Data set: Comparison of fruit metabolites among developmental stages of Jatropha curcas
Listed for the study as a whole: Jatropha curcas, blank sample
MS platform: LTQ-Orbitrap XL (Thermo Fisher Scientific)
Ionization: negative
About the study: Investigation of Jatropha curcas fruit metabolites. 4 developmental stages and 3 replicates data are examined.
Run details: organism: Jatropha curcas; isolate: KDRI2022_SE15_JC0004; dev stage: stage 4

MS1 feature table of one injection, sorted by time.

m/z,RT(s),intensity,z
565.046,1128,7.5e4,-
440.927,1130,5.4e5,1
435.222,1130,4.0e5,1
1178.428,1130,3.7e5,-
582.038,1130,2.3e5,2
573.033,1130,1.9e5,2
1449.790,1130,1.8e5,1
305.077,1132,5.2e5,-
1165.083,1132,3.6e5,1
351.129,1132,3.2e5,-
291.014,1132,3.0e5,-
359.134,1132,2.3e5,-
528.164,1132,1.8e5,1
505.155,1132,1.5e5,-
1143.098,1132,1.4e5,1
551.038,1132,1.1e5,2
628.061,1132,1.1e5,2
177.040,1132,1.0e5,-
112.986,1132,8.1e4,-
950.565,1132,7.5e4,-
651.064,1132,7.3e4,-
562.040,1134,1.6e5,2
594.048,1134,1.5e5,2
247.024,1134,1.4e5,-
565.155,1134,1.3e5,-
493.191,1134,1.0e5,-
540.045,1134,1.0e5,-
447.150,1135,4.1e5,1
615.111,1135,3.5e5,1
799.104,1135,2.8e5,1
1159.275,1135,2.4e5,1
493.043,1135,9.1e4,-
953.090,1135,7.5e4,-
928.242,1137,3.5e5,1
642.129,1137,8.1e4,-
199.075,1137,8.0e4,-
625.139,1139,4.5e5,1
245.081,1139,3.5e5,-
513.034,1139,1.6e5,-
875.202,1139,1.5e5,1
577.046,1139,1.5e5,2
423.092,1139,1.3e5,-
387.039,1139,9.9e4,-
403.064,1139,9.6e4,-
656.191,1139,9.5e4,-
381.176,1139,7.8e4,-
469.134,1139,7.6e4,-
1103.604,1139,7.3e4,-
352.067,1140,5.3e5,1
645.181,1140,2.8e5,1
615.126,1140,2.4e5,1
379.066,1140,2.1e5,-
401.108,1140,1.8e5,-
929.263,1140,1.4e5,-
379.103,1140,7.2e4,-
554.043,1142,7.0e5,2
615.170,1142,3.8e5,1
355.103,1142,2.7e5,-
865.698,1142,1.5e5,-
627.171,1142,1.4e5,-
1125.088,1142,1.3e5,1
467.035,1142,8.3e4,-
203.071,1142,7.6e4,-
987.093,1144,3.9e5,1
375.092,1144,3.9e5,-
421.164,1144,2.3e5,-
329.087,1144,2.2e5,-
674.200,1144,1.6e5,-
1441.322,1144,1.5e5,1
949.558,1144,1.2e5,-
678.195,1144,1.1e5,-
145.029,1144,1.1e5,-
545.061,1144,8.8e4,-
277.122,1144,8.6e4,-
611.160,1145,2.5e5,1
409.171,1145,1.3e5,-
950.087,1145,1.2e5,-
373.113,1145,8.8e4,-
693.203,1145,8.5e4,-
945.243,1147,2.2e5,1
725.207,1147,1.4e5,-
1171.093,1147,1.4e5,1
869.248,1147,1.2e5,-
915.255,1147,1.0e5,-
777.280,1147,7.7e4,-
716.211,1149,2.9e5,1
1197.428,1149,2.2e5,1
173.045,1149,1.8e5,-
430.098,1149,1.5e5,-
134.037,1149,1.3e5,-
981.497,1149,1.3e5,1
137.024,1149,1.1e5,-
457.098,1149,1.1e5,-
435.090,1149,8.7e4,-
465.069,1149,7.3e4,-
471.105,1150,5.3e5,1
655.097,1150,4.5e5,1
871.265,1150,2.8e5,-
498.124,1150,1.5e5,-
749.285,1150,1.5e5,-
1091.301,1150,1.3e5,1
1333.161,1150,1.1e5,-
397.134,1150,9.5e4,-
525.124,1150,8.0e4,-
821.270,1152,3.5e5,1
1099.109,1152,1.8e5,1
597.181,1152,1.3e5,-
549.051,1152,1.3e5,2
1001.029,1152,1.2e5,1
387.165,1152,1.0e5,-
1143.121,1152,8.0e4,-
651.082,1152,7.5e4,-
572.054,1154,3.5e5,2
540.046,1154,3.4e5,2
965.553,1154,2.1e5,-
473.017,1154,1.5e5,2
730.284,1154,1.1e5,-
827.202,1154,9.6e4,-
437.024,1154,8.8e4,-
889.280,1154,8.0e4,-
451.022,1154,7.3e4,-
958.062,1155,4.8e5,2
563.139,1155,1.9e5,-
949.057,1155,1.7e5,1
540.171,1155,1.1e5,-
1319.183,1155,8.0e4,-
1132.617,1155,7.9e4,2
493.192,1157,2.9e5,-
641.171,1157,8.7e4,-
1135.128,1157,8.2e4,2
595.165,1157,8.0e4,-
371.098,1159,2.4e5,-
1434.101,1159,2.0e5,2
864.189,1159,1.9e5,2
543.243,1159,1.5e5,-
565.155,1159,1.3e5,-
965.085,1159,1.1e5,-
439.160,1159,7.4e4,-
120.996,1159,7.4e4,-
1014.076,1159,7.2e4,-
387.129,1160,6.9e5,1
951.158,1160,1.4e5,-
453.038,1160,1.2e5,-
1049.038,1160,8.2e4,1
983.098,1160,7.8e4,-
1258.270,1160,7.4e4,2
452.030,1162,1.8e5,2
646.098,1162,1.5e5,-
1041.068,1162,1.4e5,-
970.050,1162,1.2e5,2
935.065,1162,1.1e5,-
962.062,1162,9.9e4,2
1340.228,1162,8.0e4,2
457.022,1162,7.7e4,-
1122.135,1162,7.6e4,-
951.104,1164,5.7e5,1
1125.627,1164,4.0e5,2
951.008,1164,2.4e5,1
951.129,1164,2.2e5,1
1171.042,1164,1.7e5,1
950.985,1164,1.7e5,-
431.191,1164,1.6e5,-
950.996,1164,1.5e5,1
1418.104,1164,1.3e5,2
951.168,1164,1.3e5,-
950.963,1164,9.8e4,-
166.998,1164,9.3e4,-
950.920,1164,9.1e4,-
1127.632,1164,9.0e4,-
1025.376,1164,7.4e4,2
585.017,1166,3.1e5,2
933.062,1166,2.8e5,-
1300.181,1166,2.3e5,1
890.196,1166,2.0e5,2
493.021,1166,1.9e5,2
300.998,1166,1.4e5,-
1300.685,1166,1.2e5,2
951.190,1166,9.8e4,-
950.931,1166,9.4e4,-
1366.235,1166,8.2e4,2
729.259,1167,3.7e5,1
865.296,1167,3.0e5,1
498.035,1167,2.3e5,2
438.032,1167,9.0e4,-
974.078,1167,9.0e4,2
1040.091,1169,2.0e5,1
1013.072,1169,1.6e5,1
745.142,1169,7.8e4,-
997.077,1170,2.0e5,1
495.113,1170,1.6e5,1
449.108,1170,1.1e5,-
363.165,1170,7.4e4,-
572.031,1172,2.9e5,2
553.191,1172,2.1e5,1
1204.638,1172,1.6e5,2
1283.649,1172,1.5e5,2
779.602,1172,1.2e5,-
588.037,1172,1.1e5,-
389.181,1172,9.9e4,-
577.046,1172,9.5e4,2
1109.041,1172,8.9e4,1
1118.099,1174,4.0e5,2
664.027,1174,3.0e5,2
967.068,1174,2.8e5,1
467.537,1174,2.5e5,-
1145.069,1174,2.2e5,1
969.205,1174,1.9e5,2
563.139,1174,1.5e5,-
1037.072,1174,1.4e5,2
175.025,1174,1.1e5,-
1104.386,1174,9.3e4,2
1008.220,1174,8.9e4,2
1116.083,1175,1.9e5,2
791.260,1175,1.6e5,-
1292.652,1175,1.1e5,1
1123.072,1175,1.1e5,1
243.171,1175,9.3e4,-
1214.144,1175,9.3e4,-
573.027,1175,8.6e4,-
1109.024,1175,7.9e4,-
561.032,1177,6.6e5,2
867.312,1177,2.8e5,1
463.051,1177,2.7e5,1
720.157,1177,2.0e5,2
371.098,1177,1.8e5,-
736.311,1177,1.8e5,-
387.202,1177,1.7e5,-
1019.083,1177,1.5e5,1
769.202,1177,1.5e5,-
486.035,1177,1.4e5,2
1099.109,1177,1.3e5,1
377.181,1177,1.3e5,-
483.030,1177,1.2e5,-
305.077,1177,1.1e5,-
607.170,1177,1.1e5,-
1125.589,1177,9.0e4,-
423.178,1177,8.0e4,-
1153.278,1177,7.8e4,-
467.035,1178,5.5e5,1
973.078,1178,1.9e5,-
1040.593,1178,1.1e5,-
1476.212,1178,1.1e5,-
261.088,1178,9.3e4,-
572.056,1178,7.9e4,-
401.108,1180,3.8e5,-
1039.088,1180,3.5e5,2
551.176,1180,2.1e5,-
344.988,1180,2.1e5,-
704.211,1180,2.0e5,-
1145.114,1180,1.8e5,1
732.098,1180,1.5e5,2
586.051,1180,1.3e5,2
391.079,1180,1.3e5,-
575.072,1180,1.2e5,-
1155.099,1180,1.1e5,1
175.040,1180,1.1e5,-
323.124,1182,4.1e5,-
431.191,1182,3.9e5,-
1127.605,1182,3.5e5,1
547.238,1182,2.5e5,-
468.168,1182,2.1e5,-
730.284,1182,1.1e5,-
673.033,1182,1.0e5,1
747.103,1182,7.5e4,-
369.130,1184,4.1e5,-
381.176,1184,2.0e5,-
734.222,1184,1.1e5,-
1163.080,1184,9.6e4,1
431.119,1184,9.5e4,-
417.152,1184,9.3e4,-
1477.216,1184,9.0e4,-
405.212,1185,3.0e5,-
515.176,1185,1.8e5,-
661.048,1185,1.6e5,2
451.217,1185,1.2e5,-
692.092,1185,1.1e5,1
487.181,1185,1.0e5,-
573.032,1185,9.1e4,-
581.150,1185,8.0e4,-
888.321,1185,7.3e4,-
505.097,1187,4.2e5,1
579.061,1187,2.7e5,2
1159.129,1187,1.3e5,1
619.223,1189,3.3e5,1
983.098,1189,3.1e5,1
965.087,1189,2.0e5,1
374.999,1189,1.8e5,-
553.191,1189,1.8e5,1
331.009,1189,1.7e5,-
317.040,1189,1.2e5,-
698.074,1189,1.1e5,2
219.006,1191,1.8e5,-
124.016,1191,9.8e4,-
435.223,1191,9.0e4,-
459.150,1191,8.3e4,-
139.004,1191,8.0e4,-
402.998,1192,6.2e5,1
367.066,1192,5.6e5,1
611.160,1192,2.7e5,1
563.155,1192,1.5e5,-
657.165,1192,1.3e5,-
168.006,1192,9.3e4,-
246.025,1192,8.2e4,-
406.993,1192,7.9e4,-
912.248,1194,3.4e5,1
747.176,1194,1.6e5,-
140.011,1194,1.3e5,-
631.127,1194,1.1e5,-
783.109,1194,9.5e4,-
626.135,1194,8.8e4,-
559.202,1196,1.7e5,1
769.197,1196,1.7e5,-
723.191,1196,1.6e5,-
388.968,1196,1.4e5,-
569.223,1196,1.0e5,-
1117.092,1196,9.9e4,2
787.098,1197,2.4e5,1
551.176,1197,2.0e5,-
561.217,1197,1.8e5,1
325.092,1197,1.3e5,-
865.197,1199,6.3e5,1
357.214,1199,1.7e5,-
443.155,1199,9.3e4,-
337.150,1201,2.9e5,-
911.202,1201,2.9e5,1
639.155,1201,2.7e5,1
1011.253,1201,1.9e5,1
500.051,1201,1.1e5,2
960.077,1201,1.0e5,2
491.045,1201,8.9e4,-
449.108,1201,8.2e4,-
863.180,1201,8.2e4,-
529.155,1202,7.0e5,1
638.180,1202,3.1e5,1
1001.109,1202,3.0e5,1
325.048,1202,1.4e5,-
509.040,1202,1.4e5,-
1319.648,1202,1.2e5,-
433.207,1204,4.6e5,1
576.126,1204,4.4e5,2
1153.258,1204,2.2e5,1
355.103,1204,2.2e5,-
511.217,1204,1.2e5,-
400.103,1204,7.5e4,-
511.037,1204,7.3e4,-
476.035,1206,3.0e5,-
173.045,1206,2.8e5,-
585.017,1206,1.7e5,2
686.201,1206,1.5e5,1
1005.059,1206,1.1e5,-
675.191,1206,8.2e4,-
719.150,1206,7.4e4,2
933.061,1208,3.5e5,1
385.113,1208,3.1e5,-
1318.191,1208,1.1e5,-
864.691,1208,1.0e5,-
888.321,1210,5.4e5,1
575.189,1210,3.3e5,1
759.181,1210,3.3e5,1
642.054,1210,2.5e5,-
987.093,1210,2.3e5,1
257.139,1210,1.9e5,-
700.238,1210,1.7e5,-
165.019,1210,1.6e5,-
895.307,1210,1.0e5,-
801.077,1211,2.6e5,1
891.348,1211,1.7e5,-
365.181,1211,1.6e5,-
1321.646,1211,1.1e5,-
491.191,1211,1.1e5,-
1013.072,1211,1.0e5,1
602.208,1211,7.3e4,-
963.500,1211,7.3e4,-
393.045,1213,2.1e5,2
720.157,1213,1.8e5,2
1137.088,1213,9.8e4,-
1319.195,1213,8.1e4,-
553.192,1215,4.6e5,1
599.197,1215,4.3e5,1
447.150,1215,1.0e5,-
902.300,1215,7.4e4,-
565.155,1217,3.7e5,1
405.212,1217,1.2e5,-
569.223,1217,1.0e5,-
1047.086,1219,3.2e5,2
461.166,1219,3.1e5,1
1038.081,1219,2.2e5,2
596.034,1219,1.1e5,2
553.018,1219,9.4e4,-
562.054,1219,8.1e4,-
580.029,1221,5.6e5,2
672.025,1221,4.0e5,2
1116.084,1221,3.9e5,2
736.595,1221,2.7e5,2
452.030,1221,2.6e5,2
571.023,1221,2.0e5,2
300.998,1221,1.5e5,-
457.022,1221,1.4e5,2
1290.636,1221,1.3e5,2
1125.423,1221,1.3e5,-
